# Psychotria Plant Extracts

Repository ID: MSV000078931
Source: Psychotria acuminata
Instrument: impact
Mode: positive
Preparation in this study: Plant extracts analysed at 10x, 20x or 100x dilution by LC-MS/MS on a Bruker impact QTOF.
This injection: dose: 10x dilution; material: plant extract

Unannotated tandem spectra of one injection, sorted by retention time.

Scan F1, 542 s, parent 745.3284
strong (>30%): 396.1645 395.1595 214.0860
medium (5-30%): 397.1575 351.1699 250.0842 248.0663 241.0951 215.0847 181.0840 168.0800 154.0664
weak (<5%): 268.0912 251.1234 237.0737 229.0979 223.1267 188.0727 180.0822 170.0939 153.0571 139.0425

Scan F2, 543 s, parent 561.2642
strong (>30%): 352.1544 250.0851 222.1101 154.0856 139.0379
medium (5-30%): 529.2270 479.1940 459.1951 354.1711 353.1534 334.1444 320.1247 252.0982 246.1227 223.0986 208.0904 194.0936 180.1033 170.0936 169.0901 145.0912 117.0547

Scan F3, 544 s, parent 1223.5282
strong (>30%): 632.2422 631.2411
medium (5-30%): 634.2413 633.2408 617.2801 616.2770 615.2697
weak (<5%): 667.2119 633.5928 632.3691 631.5555 630.8904 629.6263 616.4567 583.2492 487.1746 481.1705 479.3517 288.9169 269.9361 223.1240 208.0990

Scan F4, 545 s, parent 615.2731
strong (>30%): 615.2677
medium (5-30%): 583.2412 514.2025 513.1982 482.1779 481.1749 417.1812 403.1617 402.1849 401.1829 244.0948 154.0879
weak (<5%): 584.2465 545.2264 483.1872 404.1639 392.1441 245.1010 230.0784 222.1119 170.0984 139.0394

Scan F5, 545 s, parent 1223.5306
strong (>30%): 632.2478 631.2410
medium (5-30%): 942.9984 909.5272 908.9691 687.0885 634.2741 633.2446 631.3813 617.2771 616.2672 615.2649 607.2260 599.2094 597.4373 490.1397 428.1909 417.1678 337.1549 292.9293 203.0000 155.0719

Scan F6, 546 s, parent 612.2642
strong (>30%): 583.2416 545.2224 513.2014 481.1649 403.1632 401.1843
medium (5-30%): 584.2507 515.2119 514.2028 482.1714 417.1753 402.1858 392.1448 352.1496 331.1450 309.1617 274.0864 244.0965 230.0764 222.1141 180.0806 154.0857

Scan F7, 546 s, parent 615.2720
strong (>30%): 615.2668
medium (5-30%): 583.2368 545.2263 515.2098 514.1962 513.1973 481.1747 417.1803 404.1658 403.1608 402.1835 401.1849 222.1131
weak (<5%): 584.2382 484.1855 483.1828 482.1815 352.1573 277.0868 244.0961 230.0786 189.0552

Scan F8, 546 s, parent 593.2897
strong (>30%): 352.1515 222.1128 154.0868
medium (5-30%): 529.2346 384.1856 354.1666 353.1575 322.1354 320.1299 302.1176 274.1181 250.0885 246.1242 225.1080 208.0924 190.0849 171.1029 170.0969 152.0743 140.0720 139.0399 138.0577

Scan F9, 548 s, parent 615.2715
strong (>30%): 615.2657
medium (5-30%): 584.2410 583.2396 513.2000 483.1826 481.1725 403.1602 402.1951 401.1848 170.0946 154.0839
weak (<5%): 514.2078 484.1823 482.1759 443.1804 417.1805 404.1631 304.0801 245.0985 238.0854 222.1109 158.9673

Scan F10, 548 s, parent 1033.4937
strong (>30%): 282.1313 281.1287
medium (5-30%): 918.0578 901.4415 730.3123 585.7609 573.2466 566.9359 445.2132 415.2145 356.9219 279.1135 279.0919 249.0996 221.1215 216.9301 202.8694 196.2010 189.1018 184.7779 176.1664 145.0887

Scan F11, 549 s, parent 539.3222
strong (>30%): 539.3185
medium (5-30%): 537.3819 537.3259 530.6349 498.1386 483.2812 481.8690 457.9904 454.2075 451.4799 423.1812 365.0482 337.2097 330.0157 278.1462 273.0152 251.0984 242.9159 221.1039 189.0089 139.0490 107.0890

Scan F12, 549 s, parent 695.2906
strong (>30%): 383.1387 326.1057 281.1278 279.1164
medium (5-30%): 695.2870 666.2609 664.2548 663.2651 585.3663 417.1775 415.1625 384.1397 358.1299 330.1070 327.1075 313.1047 282.1295 244.1893 226.9514 221.0773 144.0843 107.0663

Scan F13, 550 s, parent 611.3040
strong (>30%): 583.2422 531.2219 513.1910 483.1718 481.1705 435.2208 417.1825 403.1664 401.2026 384.1781 374.0161 368.1845 334.1460 264.9626 230.0743 211.0975 197.1529 192.0803 190.1681 174.0648 158.1003 105.0638

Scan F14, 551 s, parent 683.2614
strong (>30%): 617.2753 616.2764 615.2725
medium (5-30%): 653.2710 616.3280 545.2260 512.6123 491.1316 440.4097 404.1516 403.1441 385.1913 333.0706 304.1080 293.1269 278.0765 277.0884 273.1632 209.1079 200.0643 180.0818 168.0726

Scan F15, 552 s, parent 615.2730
strong (>30%): 615.2671
medium (5-30%): 583.2401 513.1989 481.1726 403.1609 401.1824
weak (<5%): 584.2399 545.2228 515.2082 514.2047 483.1862 418.1831 417.1756 404.1646 392.1460 352.1526 333.1135 244.0932 232.0936 230.0793 222.1124 154.0874

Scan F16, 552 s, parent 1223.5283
strong (>30%): 632.2462 631.2397
medium (5-30%): 634.2501 633.2389 616.2652 615.2659
weak (<5%): 1096.9844 863.0240 800.2560 648.9433 635.2962 632.3075 625.3079 617.3851 617.2584 604.4231 590.3262 579.8794 574.2712 566.0875 441.8638 405.8427

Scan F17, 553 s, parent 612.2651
strong (>30%): 584.2394 583.2426 513.1995 481.1696 417.1741 404.1689 403.1608 401.1847 222.1125
medium (5-30%): 545.2201 529.2444 515.2131 514.2001 483.1861 384.1802 333.1237 277.0948 244.0952 230.0807 172.0759 165.0553 154.0871

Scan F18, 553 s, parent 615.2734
strong (>30%): 615.2662
medium (5-30%): 583.2390 515.2089 513.1989 483.1880 481.1731 417.1754 404.1669 403.1611 401.1845 230.0790 222.1125
weak (<5%): 584.2473 545.2209 514.2023 482.1752 384.1869 352.1531 245.0982 244.0928 232.0929 154.0863

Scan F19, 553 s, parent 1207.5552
strong (>30%): 616.2687 615.2663
medium (5-30%): 617.2718 583.2414 403.1620
weak (<5%): 797.5325 618.2701 616.1370 616.0925 612.9960 584.2390 515.2150 514.1890 513.1936 481.1772 418.1697 404.1819 392.1467 316.0260 245.0969

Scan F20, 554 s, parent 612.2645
strong (>30%): 584.2497 583.2409 515.2106 513.1993 481.1665 417.1774 403.1604
medium (5-30%): 551.2206 545.2243 516.2261 514.1995 423.1668 404.1559 401.1844 277.0984 252.1058 244.0907 232.0944 222.1158 211.0981 179.0751 154.0872

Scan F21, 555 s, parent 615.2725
strong (>30%): 615.2670 513.1970
medium (5-30%): 584.2460 583.2383 545.2203 514.2032 483.1848 482.1733 481.1697 417.1766 404.1663 403.1627 401.1818 244.0962 230.0773 222.1114 154.0859
weak (<5%): 515.2117 418.1803 352.1531 245.1011 232.0934

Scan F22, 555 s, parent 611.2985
strong (>30%): 583.2393 565.2172 545.2263 513.1940 417.1769 403.1594 401.1813 392.1477 254.1392 245.1049 244.0995 222.1090 190.0581
medium (5-30%): 515.2217 491.2033 459.1707 200.9519 178.0841 169.1036 158.0977 144.0805 141.0560

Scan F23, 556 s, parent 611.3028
strong (>30%): 583.2408 545.2297 535.7455 514.1909 513.1957 452.0047 417.1811 411.1667 401.1830 401.1340 393.1421 347.1500 302.1227 265.0989 255.1548 252.1056 222.1148 222.0698 211.0971 181.0902 180.0712 115.0564

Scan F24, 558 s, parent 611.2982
strong (>30%): 583.2463 551.2159 515.2040 513.1990 483.1920 417.1769 403.1634 401.1826 306.1103 245.0359
medium (5-30%): 514.2174 472.1364 406.1718 384.1794 284.8041 272.1476 230.0742 208.0959 206.0882 154.0849 144.0750 123.0775

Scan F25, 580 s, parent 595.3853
strong (>30%): 595.3776
medium (5-30%): 593.2753 552.3173 523.3018 489.2983 404.2169 334.1393 332.1740 329.8818 245.1076 240.1259 238.1254 223.1119 218.0808 201.1101 154.0948 149.0543 145.1031 144.0852 132.9914 113.0541 109.1065

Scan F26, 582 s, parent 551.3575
strong (>30%): 551.3542
medium (5-30%): 533.2186 508.0842 465.2525 464.2983 389.7197 364.7627 357.1624 351.1025 331.1770 277.1212 253.1365 252.1558 249.1435 235.0181 229.9172 218.9574 218.1130 199.0913 156.0821 127.0368 111.0390

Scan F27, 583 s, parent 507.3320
strong (>30%): 507.3274 155.0668
medium (5-30%): 433.2089 425.7394 423.2339 421.2261 386.1759 385.8357 381.1819 370.9772 303.8301 302.2571 270.9766 260.1027 259.1053 227.1281 224.9109 217.1001 171.0554 144.0787 127.0413 95.0490

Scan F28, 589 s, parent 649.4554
strong (>30%): 649.4487
medium (5-30%): 583.7008 438.3609 399.7554 394.9628 387.9301 361.1757 307.2081 304.8996 302.9323 287.8924 281.1270 280.9211 254.1004 248.1518 236.0261 209.1106 197.9696 162.8780 148.9351 129.9857 119.0895

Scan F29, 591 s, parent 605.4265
strong (>30%): 605.4249
medium (5-30%): 601.3694 597.6415 517.9659 498.9340 443.1245 438.1820 417.6679 415.6569 371.1719 367.9783 338.8563 288.9100 286.8433 276.8399 262.9449 242.8879 210.9914 158.9648 154.9727 140.0839 109.1107

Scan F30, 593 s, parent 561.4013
strong (>30%): 561.3945
medium (5-30%): 559.3544 543.2336 514.1677 490.8930 488.7787 456.0753 429.2496 335.1586 331.9381 312.8747 288.9258 286.8465 279.8714 274.8564 241.0117 226.9542 221.9806 184.8860 175.0876 135.1182
weak (<5%): 249.0713

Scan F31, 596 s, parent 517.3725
strong (>30%): 517.3680
medium (5-30%): 495.6888 433.2097 424.7706 403.2086 392.1277 383.1700 381.1740 308.0387 304.1457 274.1670 266.1363 260.9153 245.9431 220.1073 184.8778 175.0322 163.0367 156.0770 152.8318

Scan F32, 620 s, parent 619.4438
strong (>30%): 590.9556 585.0388 539.3537 535.2018 527.1242 523.3384 499.4320 499.3744 467.1894 417.0295 403.3172 353.8567 337.1585 238.9585 226.9472 217.0475 195.1265 186.0897 171.1181 152.0826 149.1345 147.0878

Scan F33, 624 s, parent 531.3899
strong (>30%): 531.3854
medium (5-30%): 529.8731 528.4722 484.4449 439.3152 429.2039 421.1562 403.1646 372.8385 338.9180 331.8253 316.1393 296.9140 262.8929 259.9484 220.0748 214.8215 198.0927 189.1125 169.0827 158.9646 121.1026

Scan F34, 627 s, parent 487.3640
strong (>30%): 487.3579
medium (5-30%): 475.9714 462.9271 433.7519 386.3325 383.8875 364.1549 330.0444 313.0861 299.0857 275.9662 262.2159 260.0193 259.8942 254.8748 219.1106 197.0550 154.9826 144.0811 130.9245 125.1128 105.0698

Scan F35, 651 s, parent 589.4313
strong (>30%): 589.4263
medium (5-30%): 587.3757 587.0670 551.8401 473.8809 437.0494 415.1051 385.1638 383.0535 304.1287 302.9567 292.8882 263.0869 262.9287 252.8757 227.0863 222.0993 189.0854 184.8927 170.0938 111.0820 110.0941

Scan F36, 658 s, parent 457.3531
strong (>30%): 457.3522
medium (5-30%): 455.5023 440.8486 437.5118 413.2585 397.2331 387.1745 369.9971 344.8768 334.1287 331.8551 290.7296 275.0317 263.0742 234.8659 230.8993 220.2673 143.0749 96.0569

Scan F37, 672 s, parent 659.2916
strong (>30%): 659.2875
medium (5-30%): 628.9022 358.8536 250.0273 226.9552 184.8889 176.9732 136.1242
weak (<5%): 651.2632 637.5313 629.3754 388.0755 361.1572 344.8582 320.8763 236.9292 232.8996 216.9215 200.9558 162.9440 158.9617 135.0027

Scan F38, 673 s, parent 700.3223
strong (>30%): 660.2877 659.2909
medium (5-30%): 680.8475 661.2929 659.1699 498.5784 362.1450 226.9523 184.8916 158.9615
weak (<5%): 678.2436 670.5780 660.9237 629.4113 501.3598 403.8170 391.1660 362.9250 350.1637 333.8230 265.9679 220.9352

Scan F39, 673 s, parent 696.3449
strong (>30%): 659.2876
medium (5-30%): 677.2756 649.4563 645.0460 637.2842 627.7796 614.0720 608.3446 581.2410 534.8565 518.0974 423.7955 393.0934 342.6957 333.4013 312.2932 260.9960 252.9689 251.9128 221.9363 200.9521 147.1047

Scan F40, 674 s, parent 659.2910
strong (>30%): 659.2871
medium (5-30%): 657.5963 656.9125 593.3615 589.3981 556.7833 391.1669 385.0972 378.6759 347.2347 336.9170 316.8406 306.8279 265.9676 252.8769 235.8885 227.1131 226.9464 184.8892 159.0977 140.9803 119.9991

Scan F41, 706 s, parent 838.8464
strong (>30%): 226.9529 158.9621
medium (5-30%): 565.2371 543.8846 498.8654 461.2896 451.2312 434.8396 431.9145 430.9802 430.9124 428.8343 388.7979 386.9087 362.9279 339.2564 271.0461 243.9472 242.9225 192.7764 160.9815 159.0103

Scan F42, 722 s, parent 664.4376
strong (>30%): 664.4277
medium (5-30%): 662.7421 661.5129 655.3437 633.3377 621.5872 595.9745 566.4203 544.3764 473.1064 464.1920 457.3224 424.8947 399.2549 252.8641 226.9490 216.9217 189.0747 175.9585 158.9625 145.9628 123.0159

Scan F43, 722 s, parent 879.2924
strong (>30%): 473.1006 471.1014 172.1154 116.0496
medium (5-30%): 811.5352 474.1082 472.9895 471.0264 469.1579 467.3275 430.9216 406.0802 318.0150 278.3457 271.0361 265.9517 226.9529 212.1497 184.8891 173.1161 158.9679 128.1482

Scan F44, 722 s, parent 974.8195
strong (>30%): 362.9203 226.9512
medium (5-30%): 696.8637 671.8627 635.9048 598.1337 582.9232 541.0798 535.1195 459.9395 456.8373 439.8715 431.9183 430.9127 429.7248 411.9650 388.8723 294.9315 265.9487 158.9621 145.0529 117.0246

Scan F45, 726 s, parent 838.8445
strong (>30%): 226.9507
medium (5-30%): 670.7744 634.8762 612.4312 566.9081 529.9386 507.2420 498.9211 491.1628 430.9170 379.9208 362.9245 336.9249 296.8496 294.9346 288.8798 227.9561 211.9844 179.9778 172.1142 158.9666 107.9745

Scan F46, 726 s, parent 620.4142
strong (>30%): 620.4100
medium (5-30%): 618.8955 618.4896 618.4521 617.4672 615.4641 610.5954 594.2944 517.4048 495.5038 493.2779 476.2109 421.2553 394.1649 392.3218 362.9139 282.9367 268.2059 265.9811 197.0078 128.9600
weak (<5%): 413.2626

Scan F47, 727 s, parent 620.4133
strong (>30%): 620.4065
medium (5-30%): 618.5972 617.4702 617.4219 614.2488 554.3720 469.1482 458.1901 454.1518 385.9608 359.8794 294.9319 265.9676 264.9138 216.9183 215.0113 200.9575 171.0060 158.9822 158.9646 136.9101 129.9845

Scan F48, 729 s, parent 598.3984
strong (>30%): 598.3954
medium (5-30%): 595.3854 588.4514 524.2761 510.3521 463.2652 462.3917 457.8195 450.8659 295.0105 264.1369 247.2684 226.9498 210.1277 208.1015 205.0522 194.9929 182.8996 165.8326 164.9853 158.9639 134.9632

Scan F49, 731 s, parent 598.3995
strong (>30%): 598.3976
medium (5-30%): 596.3671 595.8519 568.2919 532.3643 531.1756 529.9882 444.1806 420.3157 417.1477 293.1573 290.9091 265.0823 240.1042 231.9254 230.1104 226.9722 226.9487 195.0096 179.0023 134.0815 117.0976

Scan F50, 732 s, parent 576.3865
strong (>30%): 576.3795
medium (5-30%): 574.4623 572.4749 568.1165 509.2469 500.4597 472.7723 398.8726 371.1384 355.0818 321.2025 219.1165 211.0940 186.8914 152.2003
weak (<5%): 331.1663 305.2126 262.9028 241.1168

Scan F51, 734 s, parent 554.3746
strong (>30%): 554.3699
medium (5-30%): 551.6257 551.5369 551.3267 534.6729 522.2875 502.0913 477.7322 428.4878 333.1835 332.9002 216.9246 209.1109 200.9579 198.0483 158.9665 125.1330
weak (<5%): 551.4154

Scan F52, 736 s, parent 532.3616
strong (>30%): 532.3596
medium (5-30%): 530.6398 529.3934 512.2657 498.3388 495.3354 397.2292 334.1978 330.2292 329.2318 315.2030 299.0586 295.2264 226.9606 220.9413 213.1160 206.8663 158.9624
weak (<5%): 525.7774 525.2983 292.8409

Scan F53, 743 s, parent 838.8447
strong (>30%): 430.9242 226.9500
medium (5-30%): 835.8092 835.6193 835.5330 728.9415 566.9133 563.8645 441.0985 431.9177 364.9264 363.9005 362.9284 332.9107 329.2314 294.9480 228.9616 226.9933 221.8443 158.9638 139.0775 130.9633

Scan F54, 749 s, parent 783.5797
strong (>30%): 413.2671 393.2948
medium (5-30%): 415.2655 414.2714 394.3018 281.1749 226.9476 158.9623
weak (<5%): 413.3755 411.2659 407.4565 404.7252 393.2009 384.1606 299.1822 295.8181 282.1703 212.0624 206.1025 171.0098 135.0096 129.9857

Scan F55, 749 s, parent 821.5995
strong (>30%): 821.5926 226.9490
medium (5-30%): 787.4545 782.6977 573.4850 541.5143 528.8985 470.4255 444.5122 430.9112 414.2500 362.9137 352.8876 338.9258 324.1736 281.9330 279.1295 243.9467 200.9492 198.9595 171.0035 158.9662

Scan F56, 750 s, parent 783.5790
strong (>30%): 414.2654 413.2632 394.2979 393.2962
medium (5-30%): 613.6478 572.5418 398.2768 395.3213 395.2948 394.1843 390.8484 303.1370 302.1385 301.1989 301.1408 297.2850 281.1729 252.8771 189.0170 177.2221 175.0377 158.9639

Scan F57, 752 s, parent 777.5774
strong (>30%): 775.5706 773.7980 737.5002 622.8229 575.8662 502.8808 498.9120 469.3602 435.2251 413.8331 413.2787 371.1618 369.1821 304.9695 265.0923 242.9207 226.9506 191.1162 142.1788 120.9868 106.9593 105.0169

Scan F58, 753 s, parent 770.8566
strong (>30%): 226.9542
medium (5-30%): 768.9850 764.8017 521.2974 520.2857 519.2930 491.2599 430.9207 430.8896 423.1700 362.9308 330.2516 294.9671 294.9335 243.9785 242.9320 230.9966 203.0543 197.9787 176.9763 158.9644 145.9583

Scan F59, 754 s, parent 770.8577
strong (>30%): 226.9518 158.9639
medium (5-30%): 767.5607 579.5453 566.8917 495.8187 491.2733 481.2407 468.3263 465.2003 430.9158 362.9413 357.1557 316.8909 294.9421 294.9284 265.9747 245.1236 236.1581 161.1077 149.0545 124.8594

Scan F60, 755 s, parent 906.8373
strong (>30%): 226.9500
medium (5-30%): 904.3256 469.9299 439.1747 435.1798 432.9241 431.9124 430.9141 395.2841 362.9280 355.0637 352.8946 311.3002 294.9450 284.2574 279.0867 228.9607 227.9572 225.1503 174.9326 158.9668 147.0711

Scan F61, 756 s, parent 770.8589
strong (>30%): 226.9498 158.9656
medium (5-30%): 724.0445 704.1326 683.6083 519.2988 517.2554 490.8672 430.9249 389.2214 362.9183 339.1680 333.2016 301.1479 294.9374 281.9399 265.9551 227.9499 198.9961 195.0016 174.9378 161.0242

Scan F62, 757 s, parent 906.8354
strong (>30%): 226.9511 158.9629
medium (5-30%): 905.0922 873.5004 839.4571 770.8784 629.2261 609.9714 554.4344 498.8919 498.8147 493.6806 430.9128 362.9220 359.8653 359.0258 355.0751 301.0412 294.9413 230.0052 135.0052 106.9512

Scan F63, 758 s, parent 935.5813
strong (>30%): 935.5706 681.3474
medium (5-30%): 774.5354 773.5482 773.5014 682.3488 657.3484 566.8896 557.2122 521.3059 507.7939 495.2836 430.9145 406.1446 362.9228 347.1021 321.8670 287.7040 243.9503 226.9547 173.1244 141.0587
